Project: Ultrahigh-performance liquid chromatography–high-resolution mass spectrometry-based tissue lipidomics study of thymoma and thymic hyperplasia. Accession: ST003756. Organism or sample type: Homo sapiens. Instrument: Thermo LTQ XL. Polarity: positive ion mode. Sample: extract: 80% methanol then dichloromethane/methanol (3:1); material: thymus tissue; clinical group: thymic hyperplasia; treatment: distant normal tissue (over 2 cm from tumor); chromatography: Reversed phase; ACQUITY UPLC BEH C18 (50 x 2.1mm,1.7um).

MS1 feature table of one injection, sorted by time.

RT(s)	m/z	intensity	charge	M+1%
13	111.091	6.4e4	-	-
17	125.107	2.6e4	-	-
17	196.760	4.4e3	-	-
18	123.055	3.5e4	-	-
19	144.138	3.4e3	-	-
23	122.125	3.0e3	-	-
24	374.361	7.0e3	-	-
24	331.339	5.8e3	-	-
24	284.330	2.4e3	-	-
25	516.423	1.3e4	1	26
25	470.418	2.2e3	-	-
26	388.340	2.7e3	-	-
26	360.361	2.6e3	-	-
26	431.382	2.4e3	-	-
26	312.361	2.1e3	-	-
27	145.169	6.2e4	-	-
27	384.346	3.8e4	-	-
27	358.367	3.7e4	-	-
27	530.345	2.8e4	-	-
27	388.392	4.7e3	1	28
27	488.392	3.1e3	-	-
27	368.423	2.4e3	-	-
29	150.112	3.2e4	-	-
29	378.999	1.0e4	-	-
29	643.384	4.7e3	-	-
29	664.816	2.9e3	-	-
30	511.306	9.2e3	-	-
30	555.332	8.5e3	2	53
30	489.293	8.3e3	-	-
30	599.358	6.8e3	2	77
30	584.370	3.6e3	-	-
30	511.325	3.2e3	-	-
31	120.101	3.3e4	-	-
31	533.319	1.1e4	-	-
31	358.200	8.4e3	-	-
31	608.381	6.9e3	-	-
31	621.371	4.8e3	-	-
31	467.283	4.7e3	-	-
31	652.408	4.4e3	-	-
31	533.337	4.4e3	-	-
31	429.249	3.7e3	-	-
31	400.166	3.0e3	-	-
32	144.101	6.6e4	-	-
32	114.066	6.5e4	-	-
32	116.070	5.3e4	-	-
32	106.085	5.1e4	-	-
32	182.103	3.9e4	-	-
32	122.081	3.4e4	-	-
32	520.330	3.1e4	1	16
32	126.127	2.6e4	-	-
32	393.208	1.9e4	-	-
32	136.061	1.6e4	-	-
32	564.355	1.1e4	1	29
32	481.260	8.4e3	-	-
32	433.288	7.9e3	-	-
32	147.076	7.1e3	-	-
32	127.072	6.3e3	-	-
32	129.102	6.2e3	-	-
32	636.395	4.2e3	-	-
32	608.392	3.9e3	-	-
32	229.154	3.7e3	-	-
32	474.305	3.6e3	-	-
33	349.182	5.1e4	1	10
33	306.263	4.3e4	-	-
33	212.149	4.0e4	-	-
33	172.133	3.4e4	-	-
33	284.206	2.3e4	-	-
33	365.156	2.2e4	-	-
33	199.990	2.0e4	-	-
33	240.180	1.9e4	-	-
33	186.148	1.8e4	-	-
33	217.191	1.6e4	-	-
33	173.078	1.5e4	-	-
33	283.175	1.5e4	-	-
33	437.233	1.4e4	-	-
33	146.117	1.4e4	-	-
33	409.181	1.2e4	-	-
33	292.180	9.9e3	-	-
33	528.290	8.1e3	-	-
33	268.180	7.9e3	-	-
33	202.180	6.8e3	-	-
33	518.332	6.4e3	-	-
33	212.118	6.4e3	-	-
33	127.122	6.3e3	-	-
33	188.127	6.0e3	-	-
33	541.210	5.4e3	-	-
33	216.062	5.2e3	-	-
33	562.358	5.0e3	-	-
33	160.133	4.5e3	-	-
33	490.318	4.5e3	-	-
33	148.096	4.0e3	-	-
33	115.086	3.7e3	-	-
33	289.209	3.5e3	-	-
34	174.938	4.0e4	-	-
34	334.294	3.4e4	1	17
34	259.238	2.5e4	-	-
34	244.191	2.1e4	-	-
34	321.130	1.7e4	-	-
34	340.156	1.7e4	-	-
34	166.086	1.6e4	-	-
34	277.104	1.5e4	-	-
34	216.196	1.4e4	-	-
34	193.143	1.1e4	-	-
34	210.170	1.1e4	-	-
34	158.117	9.0e3	-	-
34	453.207	7.7e3	-	-
34	294.938	4.9e3	-	-
34	289.248	4.8e3	-	-
34	372.257	4.7e3	-	-
34	233.078	4.3e3	-	-
34	232.190	3.6e3	-	-
34	182.081	3.6e3	-	-
35	544.360	6.6e4	1	28
35	214.180	5.3e4	-	-
35	251.185	5.3e4	-	-
35	446.251	2.8e4	-	-
35	165.102	1.9e4	-	-
35	476.261	1.6e4	-	-
35	331.209	1.1e4	-	-
35	200.164	9.5e3	-	-
35	268.211	8.2e3	-	-
35	288.253	7.9e3	-	-
35	326.253	7.9e3	-	-
35	258.206	7.0e3	-	-
35	526.274	5.9e3	-	-
36	790.375	2.8e4	1	57
36	474.282	2.6e4	-	-
36	243.206	1.4e4	-	-
36	508.263	9.0e3	-	-
36	101.053	6.6e3	-	-
36	299.148	5.0e3	-	-
36	301.285	4.1e3	-	-
36	460.249	5.7e4	1	30
36	433.250	3.6e4	-	-
36	518.308	1.8e4	-	-
36	415.195	1.6e4	-	-
36	510.280	1.3e4	-	-
36	823.363	1.1e4	-	-
36	175.119	8.1e3	-	-
36	446.216	6.0e3	-	-
37	170.066	5.1e4	1	10
37	406.351	4.6e4	1	22
37	318.289	4.0e4	-	-
37	476.274	3.9e4	-	-
37	461.258	2.7e4	-	-
37	115.068	1.7e4	-	-
37	296.243	1.4e4	-	-
37	198.659	1.3e4	-	-
37	275.262	1.2e4	-	-
37	189.097	9.8e3	-	-
38	108.060	2.5e4	-	-
38	492.268	1.6e4	-	-
38	488.308	1.4e4	-	-
38	275.290	1.4e4	-	-
38	273.255	1.3e4	-	-
38	536.333	1.1e4	-	-
38	135.077	1.1e4	-	-
38	256.256	9.1e3	-	-
38	108.311	7.5e3	-	-
38	1142.279	7.4e3	-	-
38	221.107	7.3e3	-	-
38	1111.649	5.6e3	-	-
39	196.759	3.7e4	-	-
39	273.493	2.8e4	-	-
39	851.393	2.5e4	-	-
39	198.649	2.5e4	-	-
39	387.170	1.5e4	-	-
39	429.274	1.5e4	-	-
39	616.418	1.4e4	-	-
39	618.153	1.2e4	-	-
39	965.861	1.1e4	-	-
39	529.324	1.0e4	-	-
39	119.083	9.5e3	-	-
39	490.304	9.5e3	-	-
39	196.677	8.1e3	-	-
39	241.468	7.4e3	-	-
39	315.385	6.9e3	-	-
39	252.217	6.7e3	-	-
39	272.960	6.5e3	-	-
39	274.784	6.4e3	-	-
39	502.276	6.0e3	-	-
39	196.839	5.8e3	-	-
39	295.117	5.8e3	-	-
39	755.481	5.7e3	-	-
39	115.319	4.5e3	-	-
40	432.266	4.1e4	1	28
40	432.217	4.0e4	1	38
40	432.206	3.8e4	-	-
40	196.756	3.2e4	-	-
40	283.741	3.0e4	-	-
40	198.652	2.9e4	-	-
40	244.263	2.3e4	-	-
40	460.234	2.3e4	-	-
40	555.523	2.3e4	-	-
40	151.035	1.9e4	-	-
40	518.284	1.5e4	-	-
40	504.292	1.5e4	-	-
40	432.178	1.4e4	-	-
40	478.320	1.0e4	-	-
40	274.869	9.8e3	-	-
40	494.286	9.7e3	-	-
40	198.645	8.1e3	-	-
40	256.227	7.4e3	-	-
40	274.935	6.4e3	-	-
40	181.122	6.4e3	-	-
40	275.598	5.6e3	-	-
40	244.227	5.4e3	-	-
40	522.323	4.9e3	-	-
41	274.244	4.3e4	-	-
41	275.283	4.1e4	-	-
41	274.303	4.0e4	-	-
41	460.239	3.5e4	-	-
41	460.301	3.1e4	1	34
41	483.246	2.4e4	-	-
41	461.291	1.6e4	-	-
41	460.318	1.4e4	-	-
41	486.282	1.4e4	-	-
41	198.655	1.3e4	-	-
41	460.330	1.3e4	-	-
41	600.423	1.3e4	-	-
41	437.173	1.2e4	-	-
41	214.252	1.1e4	-	-
41	258.101	5.7e3	-	-
42	316.284	5.7e4	1	16
42	489.301	5.0e4	-	-
42	288.289	4.6e4	-	-
42	186.221	3.9e4	-	-
42	304.299	3.7e4	1	25
42	200.237	1.9e4	-	-
42	415.197	1.4e4	-	-
42	416.202	1.4e4	-	-
42	488.261	6.6e3	-	-
43	460.298	2.2e4	1	31
43	463.276	1.7e4	-	-
43	686.459	1.2e4	-	-
43	530.231	6.7e3	-	-
43	450.203	5.5e3	-	-
43	368.299	5.0e3	-	-
44	324.273	4.5e4	-	-
44	294.242	2.1e4	-	-
44	278.247	1.1e4	-	-
44	286.201	8.2e3	-	-
44	859.221	7.2e3	-	-
44	139.050	3.9e3	-	-
45	616.174	3.8e4	-	-
45	280.248	3.7e4	-	-
45	619.160	2.9e4	1	26
45	220.112	2.8e4	-	-
45	294.206	1.7e4	-	-
45	196.765	1.5e4	-	-
45	332.119	1.3e4	-	-
45	322.236	1.2e4	-	-
45	339.299	1.0e4	-	-
45	932.239	9.1e3	-	-
45	716.505	7.8e3	1	67
45	858.219	7.4e3	-	-
45	263.222	6.9e3	-	-
45	414.226	4.6e3	-	-
45	314.232	4.2e3	-	-
45	122.096	4.0e3	-	-
45	366.299	3.2e3	-	-
46	206.096	3.1e4	-	-
46	145.169	3.0e4	-	-
46	442.257	2.7e4	1	24
46	664.158	2.6e4	1	38
46	314.341	2.5e4	-	-
46	678.211	2.4e4	1	37
46	432.229	2.3e4	-	-
46	397.199	1.2e4	-	-
46	256.300	9.1e3	-	-
46	268.227	9.0e3	-	-
46	646.147	8.3e3	-	-
46	664.461	8.2e3	-	-
46	627.158	7.1e3	2	88
46	636.163	7.1e3	-	-
46	706.205	5.8e3	-	-
46	162.112	5.6e3	-	-
46	240.180	5.6e3	-	-
46	101.078	5.3e3	-	-
46	286.237	4.2e3	-	-
46	214.180	4.1e3	-	-
47	130.158	6.5e4	-	-
47	500.275	5.6e4	-	-
47	576.408	4.9e4	1	23
47	280.263	3.0e4	1	16
47	518.321	2.0e4	1	26
47	620.433	1.8e4	-	-
47	328.356	1.1e4	-	-
47	376.320	7.8e3	-	-
47	242.284	7.0e3	-	-
47	286.273	6.5e3	-	-
47	528.407	6.2e3	-	-
47	315.300	6.2e3	-	-
47	342.299	5.9e3	-	-
47	616.460	4.4e3	-	-
47	312.252	4.0e3	-	-
47	244.191	3.7e3	-	-
47	109.075	3.7e3	-	-
47	638.327	3.5e3	-	-
47	111.091	3.7e4	-	-
47	324.216	3.4e4	-	-
47	516.387	1.8e4	1	28
47	265.170	1.5e4	-	-
47	522.280	1.4e4	-	-
47	534.282	1.2e4	-	-
47	484.382	1.0e4	-	-
47	116.106	9.4e3	-	-
47	440.356	9.1e3	-	-
47	332.330	7.4e3	-	-
47	314.304	5.4e3	-	-
47	572.433	5.1e3	-	-
47	157.133	4.3e3	-	-
47	359.325	3.6e3	-	-
47	194.060	3.4e3	-	-
47	372.310	3.3e3	-	-
48	434.168	1.6e4	-	-
48	390.109	1.4e4	-	-
48	391.107	1.4e4	-	-
48	468.306	1.1e4	-	-
48	316.320	1.1e4	-	-
48	369.346	8.3e3	-	-
48	416.265	8.3e3	-	-
48	322.273	7.9e3	-	-
48	398.361	7.3e3	-	-
48	270.243	7.2e3	-	-
48	205.085	6.7e3	-	-
48	449.286	6.3e3	-	-
48	568.337	5.6e3	-	-
48	340.284	5.4e3	-	-
48	592.369	4.9e3	-	-
48	437.343	4.7e3	-	-
48	295.226	4.6e3	-	-
48	329.316	4.5e3	-	-
48	265.007	4.0e3	-	-
48	766.527	3.9e3	-	-
48	371.326	3.5e3	-	-
48	548.342	3.3e3	-	-
49	354.336	2.3e4	-	-
49	352.305	2.0e4	1	20
49	325.321	1.3e4	-	-
49	678.475	1.3e4	1	48
49	396.331	1.2e4	-	-
49	524.272	1.2e4	-	-
49	722.503	6.8e3	-	-
49	383.277	6.7e3	-	-
49	372.346	5.5e3	-	-
49	391.262	5.5e3	-	-
49	493.310	5.1e3	-	-
49	172.115	4.7e3	-	-
49	504.317	3.3e3	-	-
49	218.138	2.8e3	-	-
50	452.276	5.3e4	1	18
50	494.323	2.9e4	-	-
50	418.351	2.1e4	-	-
50	590.423	2.1e4	1	50
50	634.450	2.0e4	1	34
50	198.656	7.0e3	-	-
50	498.398	3.0e3	-	-
51	342.372	4.7e4	1	15
51	1003.573	3.0e4	1	68
51	546.397	2.4e4	1	23
51	1021.621	2.4e4	1	56
51	418.388	2.4e4	-	-
51	336.310	1.6e4	-	-
51	570.352	1.6e4	-	-
51	390.320	1.5e4	-	-
51	291.253	7.0e3	-	-
51	125.574	5.5e3	-	-
51	618.147	5.3e3	-	-
51	1142.263	3.4e3	-	-
52	997.622	5.0e4	1	64
52	298.346	3.7e4	1	24
52	119.574	1.6e4	-	-
52	337.273	1.6e4	-	-
52	458.346	1.3e4	-	-
52	501.276	1.2e4	-	-
52	572.253	1.1e4	-	-
52	776.569	1.1e4	1	40
52	542.319	8.3e3	-	-
52	482.321	7.4e3	-	-
52	398.231	6.7e3	-	-
52	287.221	6.7e3	-	-
52	820.595	6.1e3	-	-
52	454.373	5.8e3	-	-
52	1003.533	5.5e3	-	-
52	977.560	4.3e3	-	-
52	864.620	3.9e3	-	-
52	304.248	3.6e3	-	-
52	198.662	3.3e3	-	-
52	190.789	3.0e3	-	-
53	548.254	4.5e4	1	24
53	106.177	2.4e4	-	-
53	444.403	2.0e4	1	21
53	502.371	1.9e4	-	-
53	1005.589	1.8e4	1	61
53	196.762	1.8e4	-	-
53	732.543	1.5e4	1	32
53	520.261	1.3e4	1	24
53	562.242	8.8e3	-	-
53	506.286	6.3e3	-	-
